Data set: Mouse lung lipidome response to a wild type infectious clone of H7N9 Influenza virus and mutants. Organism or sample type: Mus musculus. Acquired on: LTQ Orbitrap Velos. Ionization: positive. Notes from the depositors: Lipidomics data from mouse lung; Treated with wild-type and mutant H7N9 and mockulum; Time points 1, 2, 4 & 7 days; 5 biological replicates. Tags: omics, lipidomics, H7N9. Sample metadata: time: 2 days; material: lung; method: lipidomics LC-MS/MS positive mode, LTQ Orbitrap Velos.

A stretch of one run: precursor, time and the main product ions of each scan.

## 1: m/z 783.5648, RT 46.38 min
100.8624:3 102.0554:3 182.9507:3 184.0734:100 185.0773:13 195.0028:18 214.9478:8 411.3415:3 432.0967:3 469.7262:3 471.1835:4 551.4814:3 776.5926:3

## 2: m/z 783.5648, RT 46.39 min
184.0365:77 185.0104:10 194.9518:14 214.9596:15 362.3100:7 436.2975:8 471.1833:10 527.3521:12 545.3019:11 551.4135:6 552.6331:10 565.4547:8 566.5598:11 583.5402:13 584.5684:19 589.5675:15 598.5206:10 599.5969:51 600.4189:9 610.6162:6 611.5907:60 629.5740:8 642.5577:56 653.4196:5 682.5767:9 695.2889:6 702.4229:11 709.4849:28 723.5737:17 724.5831:17 725.6069:8 737.5970:5 738.5771:10 740.4497:6 764.6531:9 765.6049:100

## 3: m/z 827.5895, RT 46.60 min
91.0545:2 93.0702:3 95.0858:4 97.0650:2 97.1015:2 100.1123:1 102.0552:100 105.0700:2 107.0858:2 109.1013:2 119.0858:2 121.1013:4 123.1169:1 131.0854:1 133.1014:2 135.1168:3 146.9822:2 147.1167:1 149.1328:2 184.0734:8 203.1797:2 243.9958:1 268.3012:1 279.2683:11 305.9805:2 324.2901:4 643.4726:1 644.4732:3

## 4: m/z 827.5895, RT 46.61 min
268.2551:1 269.2040:2 287.2350:2 324.2958:26 361.2741:15 441.2403:4 496.3398:6 541.6570:3 542.3069:30 583.5406:100 584.4891:2 642.5513:1 764.3514:2 767.5603:6 768.5500:7 781.6909:4 782.5720:28 808.9384:1 809.5819:6 827.5956:6

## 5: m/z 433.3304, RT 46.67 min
99.1369:19 127.0444:57 141.0197:56 148.9203:16 155.1023:1 167.0538:2 208.8759:2 210.8884:4 233.2093:1 238.9496:2 269.1623:1 273.0380:1 275.0425:100 275.8316:1 289.0515:96 293.1838:35 303.2880:2 307.1133:26 318.9771:5 320.1701:1 320.8980:40 321.9946:4 322.8467:31 323.9467:3 345.1552:2 349.2280:1 370.2846:6 373.2194:1 375.3208:2 377.1069:1 387.4657:1 388.3206:4 397.0886:2 415.3259:14 416.3810:2 424.4868:1

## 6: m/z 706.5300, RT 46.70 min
125.0001:3 184.0735:100 185.0772:24 186.0779:11

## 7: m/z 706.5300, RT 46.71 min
183.9719:100 184.9477:30 185.9638:13 608.6345:1 661.6091:2 688.5413:3

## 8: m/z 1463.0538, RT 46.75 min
370.3641:10 626.2849:9 731.6372:13 733.7521:3 794.2307:15 824.2671:10 894.6506:36 912.3503:17 928.5615:8 942.8160:11 1048.0006:17 1070.7501:16 1178.5605:22 1206.8096:100 1207.6812:8 1390.9094:20 1445.2418:22

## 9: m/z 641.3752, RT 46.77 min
185.2224:4 195.0892:100 283.2976:8 298.3677:4 341.4125:5 342.2850:4 355.1602:5 357.2870:4 369.4417:5 371.1761:6 372.1733:6 381.2137:4 446.2926:4 483.3114:4 489.4358:5 511.5530:4 535.4168:5 541.4578:4 544.6247:4 553.4169:4 560.7249:13 565.4938:5 566.5114:4 577.4546:6 578.5068:28 581.4897:5 582.6237:6 583.5355:6 595.5652:8 596.4442:11 597.4703:7 606.5508:4 614.9310:4 622.6769:21 623.5604:40 624.5374:9

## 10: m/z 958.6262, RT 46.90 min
342.3851:3 497.6029:3 500.1875:3 557.6921:3 559.0073:3 565.4509:3 580.6943:6 609.3395:3 617.1753:4 623.3789:4 627.5073:3 631.4158:5 651.4620:6 652.6022:24 653.5728:100 654.4719:4 655.6508:4 676.0012:3 695.0552:3 698.7871:5 732.6005:3 768.6207:7 770.5758:4 796.5869:10 823.5521:4 828.7745:5 838.3745:5 876.7360:13 877.8698:3 895.7053:9 900.5011:4 914.0717:17 914.8633:10 926.7676:4 940.6929:49 941.8138:5

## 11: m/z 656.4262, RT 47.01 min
443.1772:5 499.2400:100 555.3026:65 611.3649:16

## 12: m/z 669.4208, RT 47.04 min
195.0404:6 283.2608:8 311.3194:8 351.2725:6 413.4030:6 416.1244:9 431.1487:22 432.0533:36 474.1435:11 484.5076:8 503.1628:6 504.2326:10 521.1356:7 522.2553:7 533.6088:5 539.3313:6 544.5606:9 563.2751:9 564.1052:7 571.5920:26 587.6639:8 588.7526:11 593.3580:7 595.6105:6 605.5061:11 606.5398:17 609.3984:10 610.5386:7 611.4464:100 613.3007:11 616.6646:6 623.4800:10 624.4075:56 633.6128:7 650.6384:24 651.5572:42

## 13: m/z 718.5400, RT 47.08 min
183.9868:100 185.1783:10 195.0912:5 334.3996:9 355.4087:8 392.4188:5 394.3031:5 454.3764:7 463.3621:6 465.3769:5 516.9558:4 526.2224:5 533.4688:7 537.5741:5 547.5856:5 574.6099:4 575.5618:18 577.6327:26 592.5858:7 594.4760:8 610.4198:6 620.5849:16 631.4657:7 641.3271:4 655.4143:11 658.5807:14 659.3384:8 660.3416:8 671.4681:5 672.7288:7 673.7122:12 682.6858:7 683.5463:5 684.8086:5 700.5952:57 701.6036:23

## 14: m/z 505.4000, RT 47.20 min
123.1424:10 165.1079:5 182.1352:7 184.1106:6 275.1985:6 281.0101:15 283.1075:12 321.2856:6 328.3477:6 335.4070:7 337.3606:10 347.1720:10 351.3112:5 361.4258:8 375.2779:17 379.0722:10 388.3695:8 407.4054:6 417.2934:16 424.3593:9 435.1995:7 442.3216:14 443.7590:6 445.3539:12 446.2861:5 447.2989:22 451.2967:9 459.5214:13 460.2709:85 461.2411:6 469.3883:11 470.4095:6 487.3300:100 488.3687:58 489.2122:8 496.8008:24

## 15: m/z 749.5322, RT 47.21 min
118.9403:3 160.0823:3 184.0733:100 185.0769:12 206.0428:3 424.3392:3 576.5026:4 577.5114:12 578.5126:17 737.3588:4

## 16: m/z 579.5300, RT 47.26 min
121.1543:4 123.0364:7 124.1025:5 125.1229:3 135.0521:8 136.0713:6 137.0632:9 138.0353:5 139.0667:3 149.0684:9 150.1288:3 151.1376:8 152.1340:6 163.1348:4 164.0439:3 165.1545:5 166.1072:6 221.2682:4 222.2343:4 239.2024:30 240.2134:43 241.2645:15 247.2418:15 248.2131:18 249.2859:8 265.2206:73 266.2248:100 267.2219:46 321.3480:7 322.2698:20 323.3242:15 503.7305:3 504.5471:9 505.5089:28 523.5757:5 561.4766:6

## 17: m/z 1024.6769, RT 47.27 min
251.2130:3 313.3089:3 321.3902:4 429.5167:7 447.1915:4 465.2697:3 484.4163:6 502.6718:3 520.7428:15 533.3553:8 538.3784:7 635.4164:4 643.4602:8 645.8535:7 646.7400:3 650.6384:5 658.6782:4 662.7103:4 682.7964:8 700.7159:8 703.3477:5 719.4495:4 768.6936:10 780.5215:6 814.4640:8 815.1151:6 844.6998:4 853.5714:4 862.7654:13 890.7806:7 905.5422:3 964.0438:3 970.7024:5 979.9833:4 1006.0553:6 1006.7012:100

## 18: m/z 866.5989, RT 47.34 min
240.1109:6 258.1059:88 267.1984:6 324.3537:5 350.3514:7 405.4735:6 542.2081:6 561.5276:8 565.5215:6 566.7036:10 577.6772:26 579.8153:5 593.6403:31 609.6230:100 610.3822:7 621.6681:9 622.6886:13 628.6227:6 651.6212:6 661.5654:5 681.7766:65 694.7200:8 703.1602:5 737.4952:7 741.4758:5 765.6133:34 767.6722:11 768.7092:6 785.7913:19 803.1052:20 804.1432:7 806.5203:11 808.6168:12 821.5797:7 848.5741:59 849.8381:11

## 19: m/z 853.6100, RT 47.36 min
269.3149:1 287.3105:1 324.3627:11 350.3073:16 361.2827:6 387.2471:6 441.3021:2 467.2823:2 496.4004:4 522.5079:2 542.3279:16 568.4071:14 609.5718:100 610.5535:1 790.7273:1 808.5948:27 835.6829:2

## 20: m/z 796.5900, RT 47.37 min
339.2298:1 552.5785:1 577.5737:16 578.5963:29 579.5710:100 580.6379:2 624.6530:2 625.5604:62 626.5050:1 751.4008:3 778.6450:1

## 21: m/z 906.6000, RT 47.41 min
287.0370:19 341.1284:17 355.0690:81 356.0654:11 429.0937:100 430.1479:16 483.4843:12 577.5972:12 590.0306:19 591.5815:55 592.5037:13 601.6747:52 605.7148:22 607.6654:27 611.7698:15 615.5417:16 619.6541:16 622.5199:12 627.5916:15 645.5884:15 646.6847:19 665.7474:13 702.7573:16 721.8131:18 733.6289:23 763.9799:13 786.6294:11 807.6514:18 825.6749:17 828.4792:22 843.6766:38 847.7814:24 848.6815:57 871.8354:20 888.7843:90 889.7220:37

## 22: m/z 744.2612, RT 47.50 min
184.0717:3 207.0374:1 223.0266:2 237.0450:1 266.9544:2 281.0610:7 296.9823:5 341.0650:5 355.0496:25 371.1204:22 429.0630:100 429.9264:2 445.0958:39 503.1440:1 519.2316:5 650.3517:2 651.1970:5 665.8400:1 667.1504:36 680.1567:1 681.1870:29 682.3085:1 684.4735:2 685.4568:2 726.7440:1

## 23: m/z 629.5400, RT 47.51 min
203.1047:3 204.0894:2 268.2531:1 269.1702:6 270.1812:6 271.1815:3 287.1605:2 341.2742:57 342.2849:100 343.2598:49 344.1760:4 345.3015:2 395.2844:1 396.4003:2 397.3194:1 611.5146:2

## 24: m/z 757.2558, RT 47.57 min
183.9847:100 185.0950:22 185.9673:9 194.9812:3 206.9572:3 430.2780:3 459.3698:3 475.8066:5 477.2764:3 482.3919:3 503.5037:5 527.3821:5 535.3173:3 558.5577:6 565.6613:3 573.7351:4 574.5363:5 587.5117:3 591.3851:4 605.5808:3 612.7688:4 615.6284:3 616.6290:6 623.6627:3 628.2806:3 630.6871:4 666.1450:3 693.7163:4 697.6427:17 698.5601:15 712.6278:6 720.9575:6 721.8849:6 722.5660:4 738.6373:13 739.5441:31

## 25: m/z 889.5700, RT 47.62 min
269.2060:3 270.2324:4 341.3556:4 342.2542:2 343.3342:6 344.2808:3 503.5340:1 583.4794:1 585.3202:2 605.3298:2 609.5627:2 610.5748:3 627.5942:22 628.6158:39 629.5710:100 630.6940:1 632.6296:1 701.5630:2 704.5164:4 716.6510:1 717.7056:1 795.6960:1 813.5320:3 829.6846:3 831.5708:4 844.6299:2 845.5376:1 857.5851:1 871.1127:1 871.7368:12 872.7976:2

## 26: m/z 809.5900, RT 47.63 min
184.1309:48 231.1655:9 262.0581:6 527.4194:17 577.6866:6 578.6458:45 579.7234:17 592.6970:28 593.6416:7 609.6818:20 610.6146:52 616.2082:22 623.8139:9 624.6028:100 625.7005:22 636.5709:8 637.5483:26 638.6481:12 650.6405:12 655.6399:12 668.7076:11 708.7759:10 728.6837:12 735.5679:8 746.1598:11 746.8574:16 749.7339:6 750.6379:9 751.7407:6 764.7698:16 765.4806:9 773.3853:7 777.7458:8 790.7114:7 791.6681:48 792.5881:14

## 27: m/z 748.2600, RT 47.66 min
184.0078:100 185.0528:10 283.2603:7 355.1294:10 356.2292:7 357.0909:28 358.1365:8 372.0269:13 373.0929:21 375.1797:11 429.1604:10 430.1164:30 431.0814:82 432.0942:45 433.1569:67 445.2368:10 446.1955:8 447.1885:32 448.1917:15 449.2139:20 496.4513:29 521.2401:7 575.5974:23 576.5419:100 577.6021:90 607.6265:9 649.4761:29 650.7462:9 655.2562:17 671.1898:83 684.3398:19 685.2522:59 702.6716:7 703.5211:7 729.5950:43 730.6110:28

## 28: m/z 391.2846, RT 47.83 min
71.0905:12 113.0915:35 148.9764:98 166.9790:20 247.0878:2 259.0064:1 261.1354:19 277.2881:1 279.1129:100 279.7644:4 289.1845:2 328.2150:2 346.2193:4 373.3073:9

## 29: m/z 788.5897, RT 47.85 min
184.0076:12 185.0073:1 211.0843:1 399.1815:3 575.6177:3 603.5752:100 604.2869:6 605.4525:1 615.4857:1 616.6157:11 617.6299:3 634.4320:2 647.5480:20 690.6842:2 707.6017:1 725.8417:1 728.6342:2 729.5444:2 730.6681:29 731.5361:2 732.5905:5 769.8618:1 770.7207:11 771.6771:4

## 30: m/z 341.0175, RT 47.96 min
95.0486:16 111.0395:12 112.0550:2 113.1172:3 121.1484:4 123.1658:14 125.1403:6 135.0499:2 137.0489:9 139.1300:3 151.1242:4 153.1214:3 167.1850:3 179.1094:2 189.0820:3 193.1748:2 201.1875:2 240.2905:2 247.2322:2 249.2144:10 265.2718:4 267.2517:28 269.2677:2 281.2534:6 285.3085:40 295.3432:5 296.3036:2 299.2951:4 304.3587:2 305.3014:3 306.1422:2 322.3243:12 323.2415:32 324.9696:100 325.9267:17 327.0335:2

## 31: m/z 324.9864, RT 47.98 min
95.1046:4 111.0740:3 123.1094:6 137.1034:7 139.1154:4 153.0880:3 154.1328:3 181.1202:9 193.1288:3 205.0562:2 207.2620:3 209.1323:4 211.1947:3 223.1212:3 227.1275:3 233.1877:5 237.1128:3 253.2103:7 255.2079:3 261.2393:7 262.1687:4 265.1959:10 266.3250:2 267.1348:11 268.0337:4 271.2339:5 279.1979:17 280.2669:5 281.2681:3 283.1396:9 289.2014:17 293.1702:3 297.1342:6 306.2228:19 307.1658:100 308.2145:10

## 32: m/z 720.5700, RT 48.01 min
183.9809:100 185.0146:17 549.5295:6 675.7764:1 702.5518:27

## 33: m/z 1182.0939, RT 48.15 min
573.0934:21 601.0641:45 673.1015:14 701.0494:61 702.0087:2 861.6908:1 1162.8959:1 1164.0493:17 1165.0397:100

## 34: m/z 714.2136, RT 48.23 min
184.0620:2 266.9828:4 297.2266:1 355.0844:59 371.0593:100 371.9022:2 373.0510:5 429.1093:3 447.1818:1 507.1601:1 531.4636:3 572.5969:1 573.6213:7 577.5992:1 609.2983:1 633.1388:1 655.3650:30 656.4796:2 668.8645:2 669.7604:1 695.8518:3 696.4728:4

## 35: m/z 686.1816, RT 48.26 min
90.9129:2 123.0129:2 149.0456:4 160.8280:2 184.0726:3 223.0638:19 225.0430:9 267.0044:4 275.8826:3 281.0515:16 285.0099:23 299.0619:21 320.8520:3 341.0113:9 343.0190:4 355.0701:100 357.0698:5 359.0292:7 360.0211:3 361.0281:5 397.6643:3 416.3681:2 424.0544:3 429.0903:6 472.1893:3 505.5492:3 544.1188:3 661.4866:3

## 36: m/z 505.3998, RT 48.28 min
137.1029:6 195.1564:5 200.1706:7 228.1038:8 263.2319:5 281.1385:6 283.0580:15 298.8658:6 306.0807:5 341.2144:10 354.3134:6 365.4358:7 388.3579:11 393.2397:8 417.0502:7 424.0204:5 429.3213:8 431.2229:12 441.2098:5 442.3045:20 445.4056:24 446.3271:11 447.1247:11 449.7795:5 459.3636:5 460.3520:81 468.4751:5 469.2982:13 471.2774:5 482.8839:6 486.7327:12 487.5343:100 488.5250:36 489.1309:10 497.2178:13 497.9397:5

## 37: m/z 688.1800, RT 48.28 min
267.0462:2 269.0320:2 355.0806:36 356.0618:25 357.0718:54 371.0861:78 372.0866:45 373.0920:100 373.9762:5 375.0172:4 431.1673:3 433.2026:1 447.1059:1 448.2304:1 449.0782:3 547.5016:51 548.1756:2 670.0097:6 670.9725:5 671.7042:1

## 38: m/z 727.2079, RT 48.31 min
184.0498:12 339.1777:4 340.3854:2 361.3414:2 375.3984:2 387.2341:2 389.2011:2 398.3568:10 410.1993:2 449.3445:2 467.0965:2 498.3384:3 509.4371:2 521.5912:2 543.5248:14 544.5052:8 607.6204:6 626.6098:2 628.0035:3 628.6652:5 629.6525:25 633.7093:2 639.6326:3 653.5538:3 663.7155:4 664.5808:6 667.4446:100 668.5389:69 669.4969:3 673.6599:2 681.5098:11 682.5714:31 683.5033:3 684.9529:2 708.7147:5 709.5807:10

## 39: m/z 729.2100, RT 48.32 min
184.0364:100 185.0798:10 211.0840:1 444.0739:1 450.3247:1 463.3857:2 470.3914:1 478.4399:2 490.1838:3 496.3693:1 510.5764:1 545.5348:2 552.0608:2 554.6409:2 559.2307:1 587.6797:2 588.6191:4 605.4026:2 629.7241:3 630.6772:4 631.6611:6 647.6429:1 653.5582:2 666.6085:1 669.4574:14 670.5925:4 683.6753:2 684.5751:5 685.2102:1 692.9089:1 694.2098:1 701.6466:2 710.7354:6 711.7216:15 712.7188:2 720.9994:1

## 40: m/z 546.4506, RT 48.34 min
123.0835:4 137.1409:3 157.1043:2 168.9817:2 177.0589:3 229.0781:2 237.0452:3 313.2815:2 329.3209:2 339.4193:2 347.2297:2 360.6832:3 361.3638:5 369.2806:3 386.3854:2 406.0825:2 432.4714:3 446.6896:6 447.3951:100 448.3333:2 451.0608:2 458.6788:3 459.4761:2 463.9545:2 465.3375:4 467.3082:2 469.3264:2 473.3539:2 483.2481:18 488.4272:4 500.5395:4 501.2928:7 510.5668:3 511.3819:7 528.4227:78 529.3535:56
